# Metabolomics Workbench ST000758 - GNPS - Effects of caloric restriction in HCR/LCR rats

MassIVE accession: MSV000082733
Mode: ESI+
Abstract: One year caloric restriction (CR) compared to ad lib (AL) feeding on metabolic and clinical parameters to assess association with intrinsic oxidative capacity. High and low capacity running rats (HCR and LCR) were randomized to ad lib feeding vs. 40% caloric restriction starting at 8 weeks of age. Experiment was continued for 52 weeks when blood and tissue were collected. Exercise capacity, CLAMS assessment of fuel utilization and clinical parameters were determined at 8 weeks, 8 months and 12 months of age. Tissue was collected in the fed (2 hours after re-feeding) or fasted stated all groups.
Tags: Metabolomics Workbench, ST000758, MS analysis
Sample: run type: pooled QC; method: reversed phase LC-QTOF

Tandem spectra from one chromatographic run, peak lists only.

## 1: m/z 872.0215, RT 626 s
149.1302,8 | 184.0719,17 | 261.2154,8 | 269.2254,8 | 313.2780,19 | 369.3508,66 | 551.5049,60 | 572.5684,46 | 573.4998,49 | 574.4795,38 | 574.5944,51 | 575.4992,100 | 576.5012,17 | 577.5159,50 | 599.4766,8 | 599.5054,41 | 600.6107,21 | 601.5344,28 | 616.6179,12 | 783.5740,13 | 784.5756,64 | 784.6059,42 | 837.7328,9 | 854.7281,31 | 854.7898,14 | 854.8320,8 | 855.7225,16 | 855.7371,23

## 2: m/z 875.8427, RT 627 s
239.2377,3 | 245.2272,3 | 263.2381,9 | 264.2415,3 | 265.2535,5 | 266.2570,2 | 313.2748,5 | 314.2783,2 | 339.2904,4 | 340.2935,2 | 574.4907,3 | 574.6576,2 | 575.5013,67 | 576.5046,88 | 577.5161,64 | 578.5195,80 | 600.5891,3 | 601.5168,70 | 602.5205,100 | 603.5372,13 | 604.5350,27 | 840.7512,9 | 858.7613,47 | 872.9756,10

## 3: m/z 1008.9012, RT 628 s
60.0827,1 | 88.1174,1 | 102.1285,27 | 184.0746,1 | 577.5070,2 | 601.5155,2 | 602.5203,2 | 603.5281,1 | 604.5546,1 | 627.5214,1 | 639.4794,1 | 874.7836,7 | 924.3099,1 | 934.8482,1 | 992.0328,1 | 1005.4985,1 | 1008.8913,100

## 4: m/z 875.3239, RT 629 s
263.2372,4 | 265.2530,3 | 313.2741,3 | 339.2903,3 | 573.4851,3 | 575.5016,97 | 576.5063,51 | 577.5168,87 | 578.5212,48 | 601.5174,100 | 602.5222,56 | 603.5325,9 | 604.5352,6 | 839.7418,2 | 840.7504,2 | 857.7572,9 | 858.7615,12 | 872.9634,3

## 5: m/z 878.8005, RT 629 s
263.2367,1 | 265.2501,1 | 313.2721,1 | 575.4990,4 | 576.5046,7 | 577.5088,13 | 578.5152,21 | 579.5189,19 | 580.5285,11 | 581.5305,7 | 601.5165,3 | 602.5225,6 | 603.5238,11 | 604.5286,15 | 605.5320,11 | 606.5448,1 | 607.5405,1 | 860.7643,1 | 861.7731,4 | 878.7986,100

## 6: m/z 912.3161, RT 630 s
264.2690,2 | 269.2270,1 | 287.2384,1 | 339.2924,1 | 577.5199,2 | 589.5207,1 | 591.5337,8 | 599.5029,2 | 601.5170,3 | 603.5319,3 | 606.8482,1 | 607.8530,17 | 608.8580,22 | 609.8660,20 | 610.8727,14 | 611.8793,10 | 612.8826,6 | 613.5193,2 | 613.8889,3 | 614.6226,2 | 615.5319,1 | 625.5157,3 | 627.5339,2 | 639.5403,1 | 883.7767,1 | 894.8580,16 | 895.7741,3 | 912.3126,100

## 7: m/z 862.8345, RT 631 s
265.2525,2 | 549.4876,3 | 561.4875,6 | 563.5034,100 | 565.5193,33 | 575.5035,38 | 577.5190,53 | 589.5192,77 | 591.5345,13 | 603.5347,47 | 845.7589,7 | 860.0113,3

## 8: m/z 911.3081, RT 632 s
102.1263,1 | 603.5267,1 | 604.5289,1 | 605.8170,1 | 606.8455,12 | 607.8546,19 | 608.8564,16 | 609.8651,11 | 610.8672,8 | 611.8800,6 | 612.8850,5 | 613.8942,2 | 623.4791,1 | 625.5070,2 | 829.7193,1 | 893.7924,1 | 905.7595,15 | 905.8076,2 | 908.3292,1 | 911.3082,100

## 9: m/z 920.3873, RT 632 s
88.1130,16 | 613.8911,24 | 614.8933,62 | 615.8915,100 | 616.9011,3 | 903.3489,5 | 917.4016,2

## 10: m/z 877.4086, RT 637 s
265.2540,5 | 575.5038,5 | 576.5075,5 | 577.5179,100 | 578.5215,66 | 579.5333,4 | 580.5356,4 | 603.5339,74 | 604.5379,54 | 606.5515,2 | 859.7760,2 | 860.7786,7 | 874.9789,3

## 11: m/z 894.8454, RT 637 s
88.1136,16 | 247.2493,2 | 265.2549,6 | 266.2575,3 | 339.2789,2 | 549.4974,2 | 551.5173,2 | 575.5101,3 | 576.5082,4 | 576.6628,2 | 577.5176,42 | 577.9194,1 | 578.5187,43 | 579.5192,3 | 580.5372,6 | 593.5032,2 | 603.5311,34 | 604.5375,40 | 605.5454,3 | 606.5472,1 | 829.6640,3 | 834.7643,3 | 847.6772,5 | 859.7085,9 | 877.7186,2 | 877.7869,3 | 877.8705,1 | 894.8412,100

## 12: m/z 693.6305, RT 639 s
147.1168,2 | 148.1206,2 | 162.1370,2 | 369.3525,25 | 370.3544,82 | 371.3582,100 | 372.3610,44 | 676.5994,4 | 693.6246,48

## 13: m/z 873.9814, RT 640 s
184.0751,4 | 263.2367,4 | 339.2924,2 | 552.5029,8 | 573.4821,9 | 574.4935,23 | 574.5913,28 | 575.5002,85 | 576.5065,100 | 576.6091,7 | 577.5175,37 | 578.5193,14 | 591.5379,4 | 599.5015,35 | 600.5060,69 | 600.5987,10 | 601.5225,37 | 602.5212,21 | 603.5251,5 | 616.6242,2 | 786.6003,32 | 800.7173,5 | 838.7168,2 | 856.7172,8 | 856.7529,35 | 856.8398,5 | 856.8576,12 | 857.7444,8

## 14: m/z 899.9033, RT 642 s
250.1668,2 | 252.2741,6 | 264.2639,11 | 340.2898,7 | 551.5109,28 | 578.5380,13 | 599.4943,7 | 600.4855,5 | 600.6056,54 | 601.5095,14 | 602.5190,20 | 602.6084,3 | 602.6252,22 | 626.5111,7 | 628.5317,10 | 882.7822,100 | 882.8411,28 | 899.8915,20

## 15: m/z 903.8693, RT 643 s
576.5045,2 | 578.5192,4 | 601.5177,24 | 602.5217,45 | 603.5336,55 | 604.5366,100 | 605.5496,20 | 606.5524,39 | 629.5485,3 | 630.5516,7 | 886.7926,13 | 900.9111,2

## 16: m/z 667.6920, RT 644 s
135.1166,2 | 147.1166,3 | 161.1324,4 | 243.2105,2 | 369.3517,73 | 370.3553,100

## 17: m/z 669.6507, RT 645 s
147.1169,2 | 161.1320,2 | 369.3507,23 | 370.3559,78 | 371.3587,100 | 372.3607,47

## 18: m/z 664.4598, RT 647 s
259.2378,5 | 369.3519,100 | 495.2688,9 | 551.3204,12 | 577.4396,2 | 629.5424,26 | 647.5309,8 | 647.5571,20 | 647.6513,13

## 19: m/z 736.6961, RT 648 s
88.0794,9 | 88.1124,97 | 116.1477,2 | 179.0031,12 | 194.9974,7 | 431.2738,6 | 433.2537,3 | 449.3007,11 | 662.2252,3 | 683.5873,5 | 699.3451,5 | 701.5571,20 | 701.5854,7 | 701.7396,5 | 719.5630,9 | 719.5907,26 | 719.6196,2 | 719.7208,8 | 719.7398,3 | 719.7712,5 | 736.6896,100

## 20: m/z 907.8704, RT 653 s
577.5171,22 | 578.5206,36 | 579.5278,5 | 580.5280,4 | 603.5342,7 | 604.5367,30 | 605.5412,69 | 606.5484,92 | 607.5568,100 | 608.5616,98 | 609.5730,6 | 610.5750,5 | 632.5665,3 | 633.5742,20 | 634.5804,34 | 890.8193,7 | 904.9230,4

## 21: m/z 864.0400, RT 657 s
369.3534,3 | 563.5418,44 | 564.5441,98 | 577.5087,9 | 577.5338,4 | 578.5230,25 | 579.5201,2 | 589.5580,35 | 590.5576,100 | 604.5318,6 | 604.5467,3 | 846.7988,20 | 846.9017,2

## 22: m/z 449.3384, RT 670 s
59.0623,73 | 88.1158,8 | 102.1310,11 | 449.3354,100

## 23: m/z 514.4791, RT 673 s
88.1126,74 | 102.1308,3 | 289.9617,8 | 479.3445,10 | 496.3849,13 | 514.4823,100

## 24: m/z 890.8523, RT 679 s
369.3517,4 | 547.4688,3 | 575.4990,8 | 579.5245,3 | 589.5306,6 | 589.5571,12 | 590.5096,3 | 591.5189,3 | 591.5664,42 | 593.5858,32 | 603.5153,3 | 603.5359,9 | 605.5733,2 | 617.5792,37 | 617.6035,11 | 619.5980,2 | 619.6091,2 | 633.5740,2 | 645.5988,4 | 645.6299,13 | 855.8256,3 | 855.8879,7 | 873.8366,4 | 890.8464,100

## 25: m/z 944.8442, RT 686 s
365.3209,2 | 367.3568,2 | 369.3493,9 | 579.5322,2 | 603.5374,8 | 604.5414,2 | 605.5551,4 | 623.5748,21 | 645.5445,2 | 645.5702,3 | 645.6011,9 | 645.6236,13 | 647.5765,83 | 647.6332,5 | 649.5874,2 | 649.6262,2 | 671.5917,4 | 673.6547,4 | 941.7893,2 | 944.8462,100

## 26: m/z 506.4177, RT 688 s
74.0975,3 | 88.1135,18 | 102.1292,5 | 116.1437,100

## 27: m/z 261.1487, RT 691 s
88.1131,3 | 98.9751,100 | 99.9796,51 | 116.9859,12 | 140.0002,33 | 141.0043,23 | 158.9967,35 | 159.0162,8 | 159.0298,11 | 159.9028,4 | 160.0002,15 | 160.0370,34 | 160.0501,8 | 177.0111,9 | 177.0398,17 | 201.0618,27 | 216.0828,9 | 242.9768,10

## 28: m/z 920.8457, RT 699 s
367.3316,3 | 369.3520,9 | 623.5748,100 | 647.5761,12 | 920.8425,99

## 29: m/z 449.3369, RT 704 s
59.0627,100 | 102.1281,16 | 240.9364,5 | 255.0326,5 | 306.9547,5 | 344.9393,7 | 361.0281,15 | 368.3416,2 | 389.0488,24 | 414.2845,6

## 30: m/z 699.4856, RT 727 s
309.1281,1 | 447.2470,1 | 579.5320,16 | 601.5165,22 | 639.1602,3 | 657.1774,1 | 699.4949,100
